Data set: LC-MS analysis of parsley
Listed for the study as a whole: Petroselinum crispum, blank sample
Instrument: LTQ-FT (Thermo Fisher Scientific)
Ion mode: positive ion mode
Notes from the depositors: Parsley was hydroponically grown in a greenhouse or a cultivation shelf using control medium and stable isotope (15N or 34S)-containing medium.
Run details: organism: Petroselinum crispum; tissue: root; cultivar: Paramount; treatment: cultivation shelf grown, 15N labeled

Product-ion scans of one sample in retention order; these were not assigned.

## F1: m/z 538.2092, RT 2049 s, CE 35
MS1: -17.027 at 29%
strong (>30%): 520.2896 519.4330 361.2898 359.2083 353.0998 345.1343 313.0288 285.0292 261.1565 249.0969

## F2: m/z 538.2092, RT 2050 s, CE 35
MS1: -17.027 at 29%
strong (>30%): 359.2758 358.6703 353.0125 345.1129 312.9973 249.0185
medium (5-30%): 388.9624 327.2679 237.0329 207.0441

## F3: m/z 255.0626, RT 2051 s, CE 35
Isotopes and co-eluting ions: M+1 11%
strong (>30%): 237.1053 120.9964
medium (5-30%): 138.9983
weak (<5%): 209.1158

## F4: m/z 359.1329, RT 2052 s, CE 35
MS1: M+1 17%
strong (>30%): 341.2120 340.3853 313.0994
medium (5-30%): 323.1398 180.9931 169.0616 153.1001
weak (<5%): 350.0476 160.9587 150.9957

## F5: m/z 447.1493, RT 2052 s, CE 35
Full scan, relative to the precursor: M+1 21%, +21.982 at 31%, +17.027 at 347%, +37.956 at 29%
strong (>30%): 429.2316 411.1360
medium (5-30%): 438.2521 437.1502 428.3405 402.7430 400.7999 384.9025 366.3845 315.1862

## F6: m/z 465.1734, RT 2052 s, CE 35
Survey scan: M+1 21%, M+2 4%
strong (>30%): 338.8466 320.9357
medium (5-30%): 446.6525 339.9354 321.9415 320.1161 302.9478 162.8815 144.9844
weak (<5%): 357.1471

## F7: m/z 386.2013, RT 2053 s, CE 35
strong (>30%): 369.0097 368.3710 295.1018 236.8240
medium (5-30%): 377.8539 376.8261 367.3500 358.2639 340.9589 340.0975

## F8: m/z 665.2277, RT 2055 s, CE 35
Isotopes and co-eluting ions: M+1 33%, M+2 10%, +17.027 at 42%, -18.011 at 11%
strong (>30%): 647.3493 646.6429 644.7278 642.8952 503.2975
medium (5-30%): 653.1177 621.5072 499.4015 485.1343 483.1421

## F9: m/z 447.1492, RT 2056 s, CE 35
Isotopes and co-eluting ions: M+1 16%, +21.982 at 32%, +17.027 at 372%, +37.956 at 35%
strong (>30%): 429.2745
medium (5-30%): 428.2142 411.3319 403.3004 401.2925 393.4019 383.3214 328.9260 285.3227 250.9768

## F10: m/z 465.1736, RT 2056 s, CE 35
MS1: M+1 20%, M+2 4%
strong (>30%): 340.0164 339.0668 321.9691 321.0288
medium (5-30%): 447.3810 378.2471 320.3211 290.1027 162.9374 145.0454

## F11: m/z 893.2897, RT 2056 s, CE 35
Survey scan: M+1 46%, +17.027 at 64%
strong (>30%): 875.3256 865.4185 862.6904 825.7731 820.4420 743.3171 663.1912 647.4883 489.9879
medium (5-30%): 563.5867

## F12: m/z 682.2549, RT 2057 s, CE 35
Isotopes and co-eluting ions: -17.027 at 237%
strong (>30%): 665.2868 664.4442 647.0003 644.5395 571.7319 563.5593 501.1270 484.9373 478.4927 459.2757

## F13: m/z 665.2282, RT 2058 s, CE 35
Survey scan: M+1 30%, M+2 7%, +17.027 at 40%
strong (>30%): 647.3244 634.3741 629.2357 503.2562
medium (5-30%): 655.6733 644.2422 614.2574 605.8895 601.1094 341.1563

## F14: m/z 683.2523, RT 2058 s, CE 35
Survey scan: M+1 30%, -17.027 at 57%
strong (>30%): 665.7281 664.9924 664.3060 568.9316 553.1289 551.2831 501.1080
medium (5-30%): 673.6935 635.3243 571.1156

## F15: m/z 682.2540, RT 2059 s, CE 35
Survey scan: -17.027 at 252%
strong (>30%): 673.1146 664.8578 663.5711 638.3184 620.2622 565.2753 552.0168 550.2766 533.4316 501.6822

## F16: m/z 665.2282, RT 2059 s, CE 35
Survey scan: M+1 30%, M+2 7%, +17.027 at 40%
strong (>30%): 648.0121 639.8789 621.3008 527.3660 481.4523
medium (5-30%): 552.3268 528.1435 503.1996 443.4279 380.3031

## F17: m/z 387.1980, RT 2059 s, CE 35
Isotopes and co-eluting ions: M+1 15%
strong (>30%): 369.0145 294.9242
medium (5-30%): 368.1023 343.1564 340.8385 295.9544 259.1425 236.8424 206.9080 114.9132

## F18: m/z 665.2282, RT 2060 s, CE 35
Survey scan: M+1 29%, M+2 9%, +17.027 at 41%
strong (>30%): 647.3878 646.5433 535.3983 485.2003
medium (5-30%): 629.4517 565.7739 532.1970 503.5186 502.2983 344.9649

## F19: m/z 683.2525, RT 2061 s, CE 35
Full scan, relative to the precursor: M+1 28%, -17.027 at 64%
strong (>30%): 665.5396 664.7705 663.3934 619.9973
medium (5-30%): 675.0699 646.4167 639.0878 569.7076 553.2806 534.7286

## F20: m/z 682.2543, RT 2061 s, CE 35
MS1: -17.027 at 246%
strong (>30%): 664.6799 663.6301 661.2274 638.7614 620.0121 607.9800 606.6404 487.4072 325.0667
medium (5-30%): 484.0894

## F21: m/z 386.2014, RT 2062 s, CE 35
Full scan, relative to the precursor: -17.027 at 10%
strong (>30%): 368.9495 368.2151 295.1005 236.8561
medium (5-30%): 367.4453 340.2272 258.8669 258.0374 127.0208 114.9472

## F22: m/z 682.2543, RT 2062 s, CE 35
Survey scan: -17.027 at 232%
strong (>30%): 664.3911 663.3162 655.5555 646.7151 637.4090 607.3884
medium (5-30%): 519.7360 487.0838 475.4255 433.9178

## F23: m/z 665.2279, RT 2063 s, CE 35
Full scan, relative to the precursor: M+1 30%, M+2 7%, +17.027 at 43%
strong (>30%): 655.0163 648.3810 647.4057 645.0674 622.5117 583.4210 503.0032
medium (5-30%): 535.2194 497.2529 430.9853

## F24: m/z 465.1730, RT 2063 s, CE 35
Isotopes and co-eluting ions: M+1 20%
strong (>30%): 338.8593 320.9194
medium (5-30%): 447.2075 383.1803 339.8312 322.0422 320.2005 302.9087 162.8645 144.9505

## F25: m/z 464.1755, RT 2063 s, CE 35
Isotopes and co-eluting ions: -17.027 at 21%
strong (>30%): 383.2939 339.0767 321.0457 320.2990
medium (5-30%): 446.4504 445.2548 303.0216 162.8750 145.0006
weak (<5%): 159.0244

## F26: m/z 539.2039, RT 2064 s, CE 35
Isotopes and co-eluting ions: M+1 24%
strong (>30%): 358.9203 353.1226 345.1271 313.0255 249.0282
medium (5-30%): 521.4044 327.0765 285.0346 261.1422 207.0567

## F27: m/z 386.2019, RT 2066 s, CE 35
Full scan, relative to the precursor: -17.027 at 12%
strong (>30%): 369.1661 368.4023 294.9554 258.8467
medium (5-30%): 378.3250 341.2638 325.3475 296.3132 236.8478 206.8955

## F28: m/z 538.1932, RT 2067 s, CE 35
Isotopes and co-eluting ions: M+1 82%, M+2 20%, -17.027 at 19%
strong (>30%): 520.3928 485.1380 363.1033 358.9257 353.0541 345.1562 327.0945 313.1281 285.0146 249.0251

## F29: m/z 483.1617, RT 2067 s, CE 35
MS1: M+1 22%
strong (>30%): 465.2184
medium (5-30%): 447.3803 335.2860 171.0291 153.1198 150.9946
weak (<5%): 333.2451 295.1245

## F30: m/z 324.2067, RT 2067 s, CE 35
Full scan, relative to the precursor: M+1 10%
strong (>30%): 268.1822
weak (<5%): 212.1564

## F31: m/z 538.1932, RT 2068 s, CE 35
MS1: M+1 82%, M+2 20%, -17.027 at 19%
strong (>30%): 521.3113 358.8538 353.0280 345.0751 313.1119 249.1057
medium (5-30%): 362.9398 285.0273 231.0430 207.1205

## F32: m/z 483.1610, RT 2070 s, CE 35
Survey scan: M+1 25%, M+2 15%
strong (>30%): 465.2613
medium (5-30%): 447.3327 335.2059 171.0568 153.0898 151.0222
weak (<5%): 333.2534 295.1848

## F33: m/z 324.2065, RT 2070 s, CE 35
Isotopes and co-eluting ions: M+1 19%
strong (>30%): 268.1628
weak (<5%): 212.1371

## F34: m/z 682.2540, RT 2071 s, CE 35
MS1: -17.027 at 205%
strong (>30%): 623.3994
medium (5-30%): 673.7956 666.6474 665.2563 664.2175 640.0131 639.3757 604.1984 507.4572 485.1188

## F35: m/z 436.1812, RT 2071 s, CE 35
strong (>30%): 418.2672 417.2749 401.0252 400.2891 399.3917 391.1708 238.8632 191.0119
medium (5-30%): 427.6944 419.0949

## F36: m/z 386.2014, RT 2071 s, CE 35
strong (>30%): 369.1509 340.8238 294.9648
medium (5-30%): 378.0201 368.3046 351.1325 325.3364 258.8149 237.1544 225.2466

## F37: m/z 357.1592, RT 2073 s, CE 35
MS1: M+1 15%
strong (>30%): 269.1515
medium (5-30%): 339.2120 268.2384 251.1453

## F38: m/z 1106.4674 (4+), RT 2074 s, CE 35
strong (>30%): 1359.5422 1347.3938 1164.1998 1126.9631 1063.7009 1027.6589 932.3208 873.2463 782.4407
medium (5-30%): 1412.0980

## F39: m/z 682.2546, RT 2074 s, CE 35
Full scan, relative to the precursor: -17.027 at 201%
strong (>30%): 666.0516 663.3353 623.3796 610.0312 584.0051
medium (5-30%): 664.9523 616.2617 545.6265 543.4617 519.3818

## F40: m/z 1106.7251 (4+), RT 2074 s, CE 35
strong (>30%): 1540.3058 1421.3446 1321.1588 1320.2788 1176.0582 1150.9628 1137.1139 1036.7100 1014.5568 904.8552

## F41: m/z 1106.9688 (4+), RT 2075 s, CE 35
strong (>30%): 1584.3295 1320.8251 1175.7030 1152.0190 1145.8759 1015.6893 968.4374 899.7141 899.0026
medium (5-30%): 1256.5350

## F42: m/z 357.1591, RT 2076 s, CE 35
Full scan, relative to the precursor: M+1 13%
strong (>30%): 269.0239
medium (5-30%): 339.2217 251.1326

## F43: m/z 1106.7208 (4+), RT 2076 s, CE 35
strong (>30%): 1633.1384 1320.9510 1235.4292 1210.7994 1027.3423 977.5388 936.2623 908.0330 742.2972
medium (5-30%): 469.3101

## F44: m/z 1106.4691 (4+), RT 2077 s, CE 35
strong (>30%): 1320.4196 1319.6444 1077.7109 1062.1398 856.3960
medium (5-30%): 1315.8922 671.5398

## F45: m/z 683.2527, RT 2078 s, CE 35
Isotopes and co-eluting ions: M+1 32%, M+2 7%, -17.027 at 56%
strong (>30%): 665.5615 623.5884 578.7619
medium (5-30%): 674.5082 664.3141 639.5189 633.3373 629.1087 554.4842 549.3719

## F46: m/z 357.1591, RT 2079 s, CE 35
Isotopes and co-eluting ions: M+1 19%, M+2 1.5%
strong (>30%): 269.0755
medium (5-30%): 339.1950 251.2057

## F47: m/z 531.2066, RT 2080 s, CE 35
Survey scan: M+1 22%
strong (>30%): 513.3161 469.4590 399.2159 237.1397 163.0545
medium (5-30%): 512.2816 477.1680 468.7836 393.1015 369.0771

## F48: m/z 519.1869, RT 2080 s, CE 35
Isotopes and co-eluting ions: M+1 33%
strong (>30%): 475.3380 445.3285
medium (5-30%): 474.5159 457.3781 389.2635 357.2448 321.2479 313.2379 295.2135 277.1862

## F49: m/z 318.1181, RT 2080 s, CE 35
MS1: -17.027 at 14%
strong (>30%): 300.7294 299.8355 139.0333
medium (5-30%): 276.9915 167.9200
weak (<5%): 309.1397 272.1319 196.1315 180.0838 120.9844

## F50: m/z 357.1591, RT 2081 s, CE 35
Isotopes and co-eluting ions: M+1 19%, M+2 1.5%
strong (>30%): 269.0882
medium (5-30%): 339.2206 270.1285 252.2157 251.1741

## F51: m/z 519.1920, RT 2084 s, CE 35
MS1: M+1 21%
strong (>30%): 475.2891 445.2700
medium (5-30%): 501.1179 457.3026 389.3758 357.2566 321.1423 313.1565 295.1752 277.3110

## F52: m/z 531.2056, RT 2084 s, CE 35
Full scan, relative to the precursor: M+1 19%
strong (>30%): 513.3604 469.3975 399.2036 237.1429
medium (5-30%): 492.7380 462.5329 383.3475 369.2702 239.1487 163.0091

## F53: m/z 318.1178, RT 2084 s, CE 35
strong (>30%): 138.9551
medium (5-30%): 308.6948 299.6982 295.1985 282.9429 272.2293
weak (<5%): 282.0228 275.1631 262.2958

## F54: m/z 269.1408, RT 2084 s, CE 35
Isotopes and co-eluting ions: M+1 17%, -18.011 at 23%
strong (>30%): 251.1559

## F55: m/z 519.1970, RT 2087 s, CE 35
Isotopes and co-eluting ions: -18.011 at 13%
strong (>30%): 475.3429 445.3220
medium (5-30%): 501.1697 457.3053 389.3004 357.2775 339.1584 321.1144 313.1926 295.2242

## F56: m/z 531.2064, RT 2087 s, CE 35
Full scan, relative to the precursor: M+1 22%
strong (>30%): 513.3481 469.3901 399.1875 369.0095 237.1428
medium (5-30%): 522.0991 401.2865 383.2703 325.2946 163.0220

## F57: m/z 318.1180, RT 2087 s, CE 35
strong (>30%): 300.8615 300.0703 138.9554
medium (5-30%): 309.1202 275.3466 179.9264
weak (<5%): 310.0260 276.9887 272.0377 254.1201

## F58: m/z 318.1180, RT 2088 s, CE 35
strong (>30%): 301.1381 139.0450
medium (5-30%): 309.9593 291.1519 289.1390 273.1612 261.1906 259.0329 229.0664 157.0231

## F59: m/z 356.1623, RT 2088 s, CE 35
strong (>30%): 338.2167 269.2062 268.1414
medium (5-30%): 337.2701 251.2029 250.1475
weak (<5%): 320.2554 218.1070

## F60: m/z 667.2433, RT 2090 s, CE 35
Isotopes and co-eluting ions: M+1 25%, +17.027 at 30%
strong (>30%): 652.4920 649.4405 634.3580 630.4711 551.1046 535.1490 491.4045 487.2732
medium (5-30%): 631.3233 306.9537
